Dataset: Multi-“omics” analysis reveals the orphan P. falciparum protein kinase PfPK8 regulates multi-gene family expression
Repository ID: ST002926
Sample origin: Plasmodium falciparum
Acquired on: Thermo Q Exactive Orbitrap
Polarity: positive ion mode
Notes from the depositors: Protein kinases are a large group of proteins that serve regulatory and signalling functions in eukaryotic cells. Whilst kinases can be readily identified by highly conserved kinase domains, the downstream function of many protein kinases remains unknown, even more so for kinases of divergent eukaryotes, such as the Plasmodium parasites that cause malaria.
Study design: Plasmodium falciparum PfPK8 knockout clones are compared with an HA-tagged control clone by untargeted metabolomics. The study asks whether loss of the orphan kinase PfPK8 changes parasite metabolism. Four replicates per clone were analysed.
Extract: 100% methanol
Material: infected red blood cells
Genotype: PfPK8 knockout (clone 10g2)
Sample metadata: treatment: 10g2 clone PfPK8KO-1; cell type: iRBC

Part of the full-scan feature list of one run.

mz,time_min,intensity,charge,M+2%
794.567,3.99,3.4e6,1,-
778.536,3.99,1.5e6,-,-
780.553,4.01,1.3e7,1,-
836.615,4.01,6.1e6,-,-
796.584,4.01,2.2e6,1,-
738.506,4.01,1.9e6,-,-
89.842,4.01,1.5e6,-,-
782.569,4.02,3.6e7,1,-
810.599,4.02,1.3e7,-,-
768.556,4.02,3.7e6,1,-
87.176,4.02,2.8e6,-,-
771.571,4.02,2.3e6,-,-
798.599,4.02,1.5e6,-,-
784.584,4.04,5.0e7,-,-
87.400,4.04,3.8e6,-,-
86.952,4.04,2.2e6,-,-
755.541,4.04,2.0e6,-,-
87.735,4.04,1.6e6,-,-
715.509,4.05,2.2e6,-,-
813.617,4.05,1.9e6,-,-
785.588,4.10,2.2e7,-,-
718.537,4.10,1.2e7,-,-
742.535,4.10,7.4e6,1,-
811.603,4.10,5.9e6,1,-
704.522,4.10,5.8e6,1,-
716.520,4.10,5.0e6,-,-
714.506,4.10,4.9e6,-,-
707.541,4.10,3.9e6,1,-
760.585,4.11,2.9e8,1,14
758.569,4.11,1.0e8,1,-
788.615,4.11,7.6e7,1,-
786.600,4.11,6.8e7,1,-
732.553,4.11,5.9e7,1,-
734.569,4.11,4.4e7,1,-
756.554,4.11,3.9e7,1,-
746.568,4.11,3.2e7,1,-
774.600,4.11,1.9e7,-,-
730.535,4.11,1.1e7,1,-
744.550,4.11,1.1e7,1,-
772.584,4.11,9.3e6,1,-
720.552,4.11,7.4e6,-,-
770.567,4.11,4.8e6,-,-
728.521,4.11,4.7e6,1,-
754.537,4.11,3.7e6,-,-
223.063,4.11,2.8e6,-,-
190.144,4.11,1.8e6,-,-
690.506,4.11,1.8e6,-,-
304.212,4.11,1.4e6,-,-
678.507,4.11,1.4e6,-,-
87.735,4.14,2.1e6,-,-
760.469,4.14,2.0e6,-,-
706.537,4.16,1.0e7,-,-
748.582,4.16,8.1e6,-,-
719.540,4.16,5.4e6,-,-
736.576,4.16,4.7e6,1,-
87.624,4.16,4.5e6,-,-
87.400,4.16,4.2e6,-,-
721.557,4.16,3.2e6,-,-
87.511,4.16,2.1e6,-,-
760.730,4.20,3.2e6,1,-
775.604,4.22,9.2e6,1,-
764.603,4.22,2.3e6,-,-
717.524,4.22,2.2e6,-,-
649.912,4.22,1.8e6,-,-
661.083,4.22,1.7e6,-,-
432.238,4.23,1.2e7,-,-
415.211,4.25,6.0e6,1,-
760.703,4.25,1.6e6,-,-
636.403,4.26,2.8e6,-,-
656.304,4.26,2.4e6,-,-
705.221,4.26,1.8e6,-,-
298.274,4.26,1.7e6,-,-
641.739,4.26,1.6e6,-,-
433.241,4.28,3.3e6,1,-
671.824,4.30,1.9e6,-,-
646.298,4.30,1.6e6,3,-
649.509,4.33,1.9e6,-,-
628.399,4.33,1.7e6,-,-
627.798,4.33,1.6e6,-,-
649.611,4.33,1.5e6,-,-
623.296,4.33,1.4e6,-,-
700.217,4.33,1.4e6,-,-
645.408,4.34,3.3e6,1,-
666.199,4.34,2.5e6,-,-
698.238,4.34,1.4e6,-,-
689.435,4.34,1.4e6,-,-
703.574,4.36,8.2e6,-,-
87.624,4.36,3.9e6,-,-
632.401,4.36,2.9e6,-,-
656.416,4.36,2.7e6,-,-
649.910,4.36,2.7e6,-,-
627.698,4.36,2.6e6,-,-
614.591,4.36,2.5e6,-,-
749.586,4.36,2.5e6,-,-
685.542,4.36,2.3e6,-,-
654.013,4.36,2.2e6,-,-
663.118,4.36,2.1e6,-,-
651.412,4.36,2.0e6,1,-
623.194,4.36,1.8e6,-,-
656.192,4.36,1.7e6,-,-
702.944,4.36,1.4e6,-,-
87.511,4.36,1.4e6,-,-
670.979,4.37,3.5e6,-,-
675.761,4.37,2.6e6,-,-
645.308,4.37,2.3e6,-,-
654.112,4.37,2.1e6,-,-
676.326,4.37,2.0e6,-,-
641.631,4.37,1.9e6,-,-
618.993,4.37,1.7e6,-,-
649.711,4.39,3.5e6,-,-
667.521,4.39,2.8e6,-,-
632.205,4.39,2.0e6,-,-
663.219,4.39,1.9e6,-,-
620.392,4.39,1.9e6,-,-
653.913,4.39,1.7e6,-,-
665.864,4.39,1.7e6,-,-
645.612,4.39,1.6e6,-,-
618.791,4.39,1.6e6,-,-
636.604,4.39,1.5e6,-,-
651.190,4.39,1.4e6,3,-
690.553,4.40,3.0e6,-,-
649.810,4.40,2.9e6,-,-
671.091,4.40,2.5e6,-,-
680.763,4.40,2.5e6,-,-
661.418,4.40,2.4e6,-,-
665.976,4.40,2.3e6,-,-
623.396,4.40,2.1e6,-,-
632.000,4.40,2.0e6,-,-
680.631,4.40,1.9e6,-,-
656.526,4.40,1.8e6,-,-
627.598,4.40,1.8e6,-,-
671.202,4.40,1.6e6,-,-
700.330,4.40,1.6e6,-,-
648.411,4.40,1.6e6,-,-
652.504,4.40,1.5e6,-,-
636.403,4.42,3.1e6,-,-
658.515,4.42,2.9e6,-,-
640.906,4.42,2.5e6,-,-
632.103,4.42,2.4e6,-,-
654.314,4.42,2.3e6,-,-
641.006,4.42,2.2e6,-,-
675.645,4.42,2.1e6,3,-
658.717,4.42,2.0e6,-,-
640.805,4.42,1.7e6,-,-
658.818,4.42,1.7e6,-,-
676.227,4.42,1.7e6,-,-
631.955,4.42,1.7e6,-,-
628.582,4.42,1.6e6,-,-
614.391,4.42,1.6e6,-,-
720.009,4.42,1.6e6,-,-
714.895,4.42,1.6e6,-,-
650.112,4.42,1.4e6,-,-
671.525,4.42,1.4e6,-,-
658.415,4.43,2.8e6,-,-
646.521,4.43,2.5e6,-,-
658.617,4.43,2.3e6,-,-
661.307,4.43,2.1e6,-,-
662.821,4.43,1.9e6,-,-
663.019,4.43,1.9e6,-,-
690.658,4.43,1.7e6,-,-
627.898,4.43,1.5e6,-,-
661.196,4.45,3.6e6,-,-
676.131,4.45,2.6e6,-,-
648.319,4.45,2.0e6,-,-
680.877,4.45,2.0e6,-,-
685.653,4.45,2.0e6,3,-
675.546,4.45,1.9e6,-,-
690.435,4.45,1.8e6,-,-
650.013,4.45,1.8e6,-,-
631.900,4.45,1.6e6,-,-
685.030,4.45,1.5e6,-,-
636.504,4.46,3.8e6,-,-
666.310,4.46,2.3e6,-,-
705.334,4.46,1.9e6,-,-
689.535,4.46,1.6e6,-,-
667.221,4.46,1.5e6,-,-
631.844,4.46,1.4e6,-,-
658.315,4.46,1.4e6,-,-
649.611,4.48,2.5e6,-,-
646.409,4.48,2.1e6,-,-
695.439,4.48,2.0e6,-,-
662.716,4.48,1.9e6,-,-
656.080,4.48,1.9e6,-,-
685.877,4.48,1.9e6,-,-
636.699,4.48,1.8e6,-,-
676.428,4.48,1.6e6,-,-
667.621,4.48,1.5e6,-,-
705.112,4.48,1.5e6,-,-
632.496,4.48,1.4e6,-,-
645.510,4.49,2.4e6,-,-
680.429,4.49,2.1e6,-,-
667.320,4.49,2.0e6,-,-
627.699,4.49,1.8e6,-,-
640.704,4.49,1.6e6,-,-
680.330,4.49,1.5e6,-,-
641.106,4.49,1.4e6,-,-
666.086,4.51,2.0e6,-,-
675.871,4.51,1.9e6,-,-
645.208,4.51,1.8e6,-,-
671.824,4.53,1.8e6,-,-
